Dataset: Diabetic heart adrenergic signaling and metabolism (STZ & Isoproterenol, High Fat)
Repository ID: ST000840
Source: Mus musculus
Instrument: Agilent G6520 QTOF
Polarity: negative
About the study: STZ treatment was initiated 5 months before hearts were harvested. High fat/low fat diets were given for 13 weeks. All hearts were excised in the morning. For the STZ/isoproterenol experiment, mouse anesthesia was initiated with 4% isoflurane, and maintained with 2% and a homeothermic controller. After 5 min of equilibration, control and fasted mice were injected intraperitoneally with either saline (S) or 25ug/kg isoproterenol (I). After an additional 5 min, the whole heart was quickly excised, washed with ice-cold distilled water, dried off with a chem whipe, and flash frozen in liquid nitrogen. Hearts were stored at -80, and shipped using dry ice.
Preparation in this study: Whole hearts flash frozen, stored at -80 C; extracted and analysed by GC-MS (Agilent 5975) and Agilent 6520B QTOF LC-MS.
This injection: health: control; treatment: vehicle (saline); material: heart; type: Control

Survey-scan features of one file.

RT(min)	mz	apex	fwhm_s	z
29.48	795.280	1.3e3	31	-
29.48	289.042	1.3e3	25	-
29.50	256.221	1.1e3	175	-
29.50	247.035	8.8e2	21	-
29.50	391.266	8.6e2	17	-
29.51	700.479	1.3e3	41	-
29.51	636.189	7.8e2	8	-
29.53	208.059	9.5e2	40	-
29.55	422.210	9.6e2	61	-
29.55	847.539	8.7e2	12	-
29.55	860.509	8.1e2	72	-
29.56	247.030	8.7e2	11	-
29.58	838.514	1.2e3	78	-
29.58	872.527	1.1e3	13	-
29.58	770.501	1.0e3	18	-
29.59	740.488	9.7e2	8	-
29.61	262.991	9.8e2	23	-
29.63	637.180	1.1e3	97	1
29.66	833.253	9.4e2	46	-
29.69	991.917	8.3e2	123	-
29.71	897.566	1.0e3	17	-
29.71	777.489	8.5e2	21	-
29.73	856.478	3.1e3	77	-
29.73	198.942	1.4e3	112	-
29.73	327.216	1.4e3	102	-
29.73	965.480	9.0e2	18	-
29.79	289.044	1.0e3	33	-
29.79	247.035	8.2e2	18	-
29.83	830.254	3.6e3	65	-
29.83	739.480	2.6e3	88	-
29.83	779.457	8.4e2	16	-
29.84	831.251	3.7e3	62	1
29.84	465.105	1.3e3	100	-
29.84	833.545	7.9e2	8	-
29.86	794.279	3.8e3	39	-
29.88	275.090	8.8e2	28	-
29.89	796.277	1.0e3	18	-
29.91	857.480	1.8e3	81	-
29.93	284.251	9.5e2	19	-
29.94	795.278	2.3e3	43	-
